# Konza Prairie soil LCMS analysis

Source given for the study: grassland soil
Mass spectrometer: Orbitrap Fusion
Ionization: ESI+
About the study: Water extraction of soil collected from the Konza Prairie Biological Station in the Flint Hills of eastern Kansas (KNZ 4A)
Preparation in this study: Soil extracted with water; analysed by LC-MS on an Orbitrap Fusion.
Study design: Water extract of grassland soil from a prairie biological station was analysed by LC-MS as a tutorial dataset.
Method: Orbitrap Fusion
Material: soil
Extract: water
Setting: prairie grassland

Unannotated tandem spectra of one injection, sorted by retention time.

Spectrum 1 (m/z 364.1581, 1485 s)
119.024:7,
119.974:4,
123.043:16,
124.083:10,
136.015:100,
136.995:67,
147.036:12,
147.899:13,
165.021:80,
166.046:90,
181.978:41,
183.032:38

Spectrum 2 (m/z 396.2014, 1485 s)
123.015:5,
136.024:89,
146.891:12,
164.930:100,
181.971:54,
249.002:3,
309.143:4,
396.199:4

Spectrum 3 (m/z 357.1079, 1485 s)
123.994:8,
182.049:5,
194.897:6,
205.805:4,
210.165:4,
211.022:100,
212.036:13,
212.975:23,
221.029:7,
221.947:25,
223.029:8,
224.028:7,
224.797:5,
237.053:10,
238.069:13,
239.025:34,
239.994:49,
241.134:20,
248.271:6,
250.990:20,
252.017:6,
256.071:4,
258.245:6,
265.027:8,
266.056:14,
267.063:18,
267.960:18,
268.961:44,
269.746:5,
276.244:4,
280.037:4,
282.901:6,
286.096:20,
311.022:8,
311.958:6,
325.125:7

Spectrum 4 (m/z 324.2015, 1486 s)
54.956:27,
58.937:24,
70.954:7,
73.091:10,
81.044:7,
83.030:12,
84.073:6,
84.995:18,
94.988:46,
96.930:100,
99.089:41,
100.888:27,
111.048:15,
112.991:38,
116.089:15,
121.010:9,
123.051:44,
131.027:69,
132.982:6,
136.951:21,
139.112:7,
164.887:6,
179.026:11,
183.090:9,
203.943:7,
205.223:5,
211.102:7,
216.032:9,
229.061:6,
235.965:6,
245.856:8,
250.020:8,
264.054:10,
287.930:10,
292.102:9,
305.981:10

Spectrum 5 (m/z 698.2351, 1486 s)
82.916:9,
85.005:37,
104.926:7,
118.902:10,
127.013:64,
135.059:7,
135.919:6,
140.943:77,
144.927:100,
153.058:5,
158.873:14,
162.934:26,
165.021:10,
176.924:6,
196.951:6,
254.868:8,
301.817:5,
325.165:6,
330.265:10,
336.099:10,
442.001:5,
508.347:7

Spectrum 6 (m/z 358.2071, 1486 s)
86.966:20,
88.991:44,
100.001:4,
102.928:100,
119.031:9,
121.015:6,
122.924:5,
131.003:15,
133.105:43,
136.031:31,
146.952:10,
158.116:4,
163.070:3,
165.033:31,
175.033:7,
182.037:13,
197.051:5,
207.070:4,
211.009:6,
212.073:15,
213.001:9,
223.189:4,
239.014:6,
239.953:8,
241.032:10,
251.095:4,
267.037:6,
269.064:6,
270.038:3,
298.035:4,
299.970:3,
325.953:7,
341.129:4

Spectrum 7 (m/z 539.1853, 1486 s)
118.934:5,
123.059:14,
127.036:5,
135.891:100,
136.986:32,
146.936:10,
165.112:89,
165.913:46,
182.035:71,
182.935:65,
196.895:7,
213.191:13,
222.878:7,
223.901:12,
225.096:9,
225.886:5,
243.080:5,
248.121:6,
281.041:15,
282.025:31,
283.093:14,
284.145:24,
286.190:11,
298.938:24,
300.032:34,
301.004:67,
302.066:46,
339.967:5,
343.118:5,
347.072:19,
348.032:12,
355.421:6,
360.837:5,
361.788:14,
415.994:17,
418.082:20

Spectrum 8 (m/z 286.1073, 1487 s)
83.007:4,
108.973:3,
119.004:15,
122.975:4,
151.078:3,
167.074:6,
169.085:3,
194.048:3,
195.040:11,
205.015:7,
211.024:5,
212.017:4,
222.133:10,
223.009:94,
225.067:6,
227.039:13,
240.045:100,
240.872:5,
251.008:11,
254.114:3

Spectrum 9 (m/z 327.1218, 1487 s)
98.977:19,
125.918:100,
149.993:4,
152.976:4,
168.007:23,
180.008:12,
183.958:9,
197.050:96,
207.001:14,
232.922:10,
251.024:7,
309.106:20,
327.117:24

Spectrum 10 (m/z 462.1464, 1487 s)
73.048:7,
91.042:12,
135.932:5,
149.027:22,
164.988:3,
166.950:5,
182.005:3,
223.108:4,
224.919:8,
280.996:3,
325.044:7,
341.000:32,
342.769:6,
358.899:100,
373.092:3,
428.929:6

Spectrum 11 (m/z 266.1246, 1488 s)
98.955:4,
116.994:5,
149.973:100,
168.960:3,
182.996:6,
192.002:15,
194.053:41,
210.009:7,
211.849:9,
219.938:9,
237.815:15,
252.079:4

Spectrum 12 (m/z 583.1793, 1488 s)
130.994:6,
136.082:15,
154.915:5,
165.079:17,
173.955:4,
192.952:3,
193.853:14,
212.794:6,
226.111:4,
237.878:82,
239.001:39,
244.845:5,
249.944:5,
252.044:15,
255.201:4,
255.991:7,
257.048:18,
269.992:6,
296.213:3,
297.962:5,
326.027:5,
353.077:4,
356.177:6,
357.335:8,
366.134:6,
382.923:3,
401.042:35,
402.133:100,
409.102:4,
421.239:3,
482.108:3,
531.118:4

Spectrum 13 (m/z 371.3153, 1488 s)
68.910:7,
70.979:37,
90.990:8,
101.002:62,
110.999:48,
129.046:100,
136.033:22,
137.001:19,
145.007:6,
146.899:55,
156.092:6,
161.099:7,
163.024:9,
164.913:17,
166.018:56,
181.998:21,
183.030:15,
184.843:6,
186.065:5,
191.033:14,
233.997:6,
251.989:8,
254.160:6,
261.239:8,
264.944:7,
268.208:21,
268.980:7,
275.052:7,
280.203:10,
285.206:17,
291.106:9,
298.974:10,
311.120:9,
322.225:10,
339.077:7,
353.902:6

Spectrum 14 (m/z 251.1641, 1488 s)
57.006:9,
70.929:7,
80.978:9,
82.983:13,
85.002:23,
88.025:6,
93.026:8,
94.997:22,
104.982:19,
106.975:15,
109.008:42,
112.965:14,
119.041:33,
121.141:22,
122.943:100,
124.919:7,
130.962:12,
133.048:19,
135.010:17,
137.050:21,
141.019:12,
144.994:28,
147.033:32,
149.158:13,
149.882:6,
151.044:10,
159.070:26,
163.085:6,
172.965:16,
175.164:11,
187.122:22,
191.035:29,
205.091:12,
206.956:10,
219.044:17,
233.050:9

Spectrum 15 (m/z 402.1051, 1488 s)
69.970:12,
86.930:22,
100.102:14,
105.950:10,
127.081:32,
129.071:16,
136.023:53,
146.929:10,
162.926:20,
165.062:61,
166.947:17,
170.053:10,
182.070:42,
187.219:21,
193.137:11,
193.999:67,
194.999:52,
204.210:14,
216.128:17,
221.033:17,
231.035:11,
237.884:100,
238.843:81,
242.103:10,
252.012:16,
253.024:12,
256.120:13,
256.967:32,
269.280:13,
272.946:10,
284.945:12,
296.030:14,
323.975:17,
338.018:15,
367.111:12,
383.956:20

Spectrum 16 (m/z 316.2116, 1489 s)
61.999:3,
81.084:5,
102.029:100,
114.978:5,
123.006:31,
128.038:5

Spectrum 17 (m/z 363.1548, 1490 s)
119.037:6,
123.018:13,
135.988:94,
146.961:13,
164.938:100,
182.009:42

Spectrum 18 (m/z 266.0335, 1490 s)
98.929:3,
117.017:6,
149.993:100,
168.936:5,
183.043:4,
191.954:16,
193.993:56,
209.836:3,
212.128:7,
219.973:7,
221.074:3,
237.900:21,
252.121:3,
255.882:3

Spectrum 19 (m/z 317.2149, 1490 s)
81.014:5,
82.084:4,
102.020:100,
103.009:47,
114.964:5,
116.002:3,
123.013:24,
124.050:23,
128.038:5,
129.088:4

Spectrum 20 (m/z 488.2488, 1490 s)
96.976:4,
98.913:5,
100.938:4,
112.948:3,
122.948:5,
130.961:4,
135.948:51,
147.079:3,
164.908:80,
181.230:7,
181.938:100

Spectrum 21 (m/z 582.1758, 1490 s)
135.956:5,
165.037:7,
182.092:8,
194.045:6,
220.079:6,
237.292:5,
237.941:48,
251.973:4,
255.960:14,
356.002:9,
383.141:8,
401.042:100,
401.938:5

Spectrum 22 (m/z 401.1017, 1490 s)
164.985:3,
181.988:3,
192.005:5,
193.975:63,
212.017:9,
219.989:9,
237.941:100,
252.033:14,
256.061:21,
258.027:4,
294.053:4,
356.029:3

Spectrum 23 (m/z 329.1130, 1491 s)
95.998:11,
98.916:23,
110.842:6,
124.015:21,
126.012:4,
126.936:4,
128.154:10,
164.913:5,
166.936:4,
183.058:8,
185.042:4,
197.052:9,
198.894:15,
202.123:4,
209.097:7,
210.913:90,
212.047:20,
213.000:18,
221.180:6,
222.052:45,
222.998:12,
237.226:11,
238.015:7,
239.065:5,
240.042:86,
240.952:31,
249.116:5,
250.047:4,
250.979:18,
255.070:7,
266.003:12,
268.039:19,
268.980:100,
282.987:4,
285.946:18,
311.023:5

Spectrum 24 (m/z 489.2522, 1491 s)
80.904:4,
86.980:4,
112.100:19,
113.057:11,
123.920:7,
130.029:5,
135.966:66,
136.971:31,
139.964:5,
147.040:8,
148.120:6,
164.977:100,
166.031:32,
173.893:4,
178.181:4,
181.970:71,
183.010:56,
195.981:4,
199.171:4,
243.199:11,
252.965:4,
262.929:5,
269.153:4,
296.028:5,
308.120:7,
352.111:9,
368.999:4,
386.122:5,
387.082:4,
392.343:7,
395.336:9,
409.194:19,
413.238:4,
428.225:5,
432.296:4,
445.336:4

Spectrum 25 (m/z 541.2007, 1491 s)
135.918:7,
136.921:3,
146.919:8,
165.006:16,
181.985:9,
182.982:7,
185.074:4,
217.197:5,
223.033:13,
224.051:9,
227.174:6,
240.130:100,
241.025:91,
249.807:4,
251.971:10,
268.004:8,
269.019:6,
269.978:10,
282.941:3,
286.060:66,
287.095:55,
296.952:4,
308.007:5,
344.906:4,
347.843:7,
350.134:7,
359.882:4,
362.088:3,
381.005:5,
417.099:4,
460.216:5,
467.171:4,
497.246:5

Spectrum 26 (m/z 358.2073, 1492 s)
58.954:4,
87.014:26,
88.915:60,
102.962:100,
116.104:3,
118.923:4,
120.995:5,
123.014:6,
130.999:11,
132.964:49,
135.987:6,
147.032:9,
163.037:3,
164.969:11,
174.982:5,
177.065:6,
182.010:4,
207.049:3,
209.123:3,
211.953:12,
215.157:3,
238.963:4,
240.088:5,
241.068:5,
252.938:4,
268.018:3,
269.979:6,
284.108:3

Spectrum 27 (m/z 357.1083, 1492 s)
124.003:14,
196.201:4,
208.004:4,
210.085:4,
210.979:100,
212.035:12,
213.044:17,
221.065:7,
222.006:26,
222.930:16,
224.073:7,
225.073:3,
237.035:6,
238.099:13,
239.023:30,
240.098:47,
240.945:19,
249.002:8,
250.029:7,
251.089:15,
252.030:11,
254.246:3,
255.242:5,
256.141:5,
265.151:4,
266.104:21,
267.089:14,
268.007:18,
269.004:50,
276.995:4,
280.173:4,
283.064:10,
284.116:5,
286.170:18,
311.084:3,
339.182:3

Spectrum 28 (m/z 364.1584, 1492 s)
118.869:6,
120.023:4,
122.982:14,
123.942:6,
136.017:90,
137.007:73,
147.035:13,
147.965:10,
164.895:100,
165.915:76,
182.002:36,
183.032:35,
185.048:4,
236.016:3,
304.008:3

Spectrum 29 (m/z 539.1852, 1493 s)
72.973:4,
136.022:61,
136.983:18,
147.009:4,
149.055:13,
149.976:7,
164.903:100,
166.078:32,
166.994:11,
181.050:3,
181.985:74,
183.048:36,
225.084:4,
227.258:4,
240.907:7,
245.012:4,
264.938:4,
281.084:9,
281.885:18,
283.003:9,
284.013:14,
299.032:23,
300.083:28,
301.091:46,
302.034:25,
303.295:4,
309.315:6,
328.187:4,
344.035:9,
345.959:7,
346.971:8,
348.007:5,
362.039:7,
384.002:10,
416.440:6,
418.236:8

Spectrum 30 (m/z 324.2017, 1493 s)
66.935:20,
69.056:17,
72.897:14,
78.939:10,
80.932:14,
83.033:9,
84.974:15,
92.940:9,
94.985:69,
96.954:100,
97.979:9,
98.949:55,
100.999:32,
111.100:22,
113.004:92,
121.064:15,
123.067:50,
125.100:9,
131.037:69,
136.929:32,
139.109:23,
140.867:11,
150.066:9,
159.083:10,
165.104:12,
170.140:12,
215.258:8,
219.772:13,
233.248:7,
246.132:12,
259.976:14,
271.189:8,
274.209:8,
289.278:12,
292.173:16,
310.101:11

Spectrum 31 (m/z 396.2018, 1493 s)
119.059:7,
123.076:7,
135.957:78,
147.105:10,
161.038:3,
164.903:100,
181.983:54,
190.938:3,
195.074:13,
231.971:5,
240.183:3,
249.053:6,
273.912:4,
276.091:4,
283.206:4,
308.893:4,
332.287:3,
347.172:5,
352.058:6,
360.954:5,
396.196:5

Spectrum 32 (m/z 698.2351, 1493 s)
84.925:50,
91.002:7,
97.099:23,
103.110:6,
124.112:5,
126.975:28,
140.930:87,
144.970:100,
158.939:10,
161.897:3,
165.044:10,
181.848:8,
190.995:9,
211.208:9,
254.173:5,
292.235:6,
331.081:7,
347.174:8,
354.100:10,
408.958:4

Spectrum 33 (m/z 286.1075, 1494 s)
118.936:29,
120.961:3,
123.105:5,
125.033:4,
151.078:7,
158.899:5,
177.089:6,
187.020:4,
193.986:3,
195.089:17,
197.015:4,
199.046:9,
204.985:6,
209.104:3,
211.066:5,
212.031:3,
222.038:6,
222.991:97,
225.117:5,
227.022:20,
240.074:100,
241.062:4,
250.987:7,
269.005:4

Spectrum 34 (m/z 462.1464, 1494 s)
72.886:11,
90.969:7,
136.053:6,
148.947:26,
165.010:9,
166.086:4,
167.034:8,
182.013:4,
223.019:4,
224.954:11,
325.008:14,
341.022:52,
342.901:6,
358.955:100,
361.362:4,
429.069:4

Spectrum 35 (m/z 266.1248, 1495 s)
98.868:4,
117.023:5,
149.991:100,
191.973:12,
193.950:35,
211.959:8,
220.020:5,
237.873:12

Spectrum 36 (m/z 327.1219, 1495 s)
99.012:33,
99.999:7,
125.950:100,
131.033:4,
134.988:4,
137.042:4,
141.071:4,
147.110:5,
152.954:16,
166.127:6,
168.012:30,
180.060:20,
183.046:4,
184.050:6,
192.999:4,
196.949:90,
206.970:7,
229.251:6,
232.990:13,
236.970:4,
237.832:5,
245.053:4,
246.945:4,
251.015:6,
263.155:4,
264.265:4,
265.968:4,
291.173:3,
308.977:30

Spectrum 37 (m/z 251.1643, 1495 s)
81.034:7,
82.907:14,
95.003:16,
98.917:7,
105.134:11,
106.954:13,
108.000:6,
108.996:25,
111.105:13,
113.020:13,
118.979:14,
122.967:100,
125.122:13,
127.099:7,
133.095:21,
134.916:8,
137.043:8,
138.967:6,
140.910:8,
144.986:25,
145.968:5,
146.999:23,
148.997:7,
151.057:22,
159.025:25,
161.105:6,
163.102:7,
173.084:9,
175.081:6,
177.096:7,
187.161:10,
191.118:16,
205.107:7,
219.049:19,
233.036:9,
237.111:6

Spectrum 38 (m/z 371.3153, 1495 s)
57.003:15,
71.075:35,
83.022:9,
90.910:11,
101.031:77,
104.911:7,
110.991:83,
128.887:100,
132.842:6,
136.085:33,
136.940:12,
143.109:17,
145.021:9,
146.994:26,
164.932:25,
166.035:24,
182.222:12,
182.966:11,
196.194:6,
205.774:6,
217.971:6,
222.970:14,
223.930:10,
233.949:12,
236.148:8,
241.161:6,
251.032:10,
251.938:22,
258.182:9,
268.289:14,
285.003:20,
287.946:11,
290.046:6,
306.986:13,
311.305:11,
323.061:6

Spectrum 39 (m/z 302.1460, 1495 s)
68.923:4,
70.936:5,
87.036:8,
87.983:13,
95.000:9,
96.927:5,
98.060:5,
109.023:7,
111.042:4,
112.938:5,
115.064:25,
116.080:57,
123.111:7,
144.054:100,
149.109:4,
152.958:7,
158.984:7,
163.157:7,
169.173:6,
188.012:15,
193.063:4,
193.953:4,
197.008:4,
198.168:5,
209.124:8,
212.023:4,
223.190:4,
223.953:5,
224.957:7,
231.069:4,
237.919:4,
242.006:8,
249.169:8,
258.190:4,
267.296:7,
270.104:6

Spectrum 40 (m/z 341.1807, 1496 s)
72.984:20,
82.960:21,
86.983:71,
89.055:82,
103.031:100,
133.046:16,
135.901:20,
137.930:22,
151.913:34,
155.073:27,
161.969:20,
176.074:46,
190.880:27,
192.928:20,
194.102:39,
200.799:41,
209.061:28,
221.949:30,
223.109:26,
236.113:58,
239.038:29,
241.118:17,
245.055:22,
249.060:29,
254.062:24,
262.993:19,
268.166:34,
277.001:71,
280.898:45,
291.025:30,
295.203:71,
296.210:21,
305.076:22,
306.878:28,
308.891:94,
313.103:32
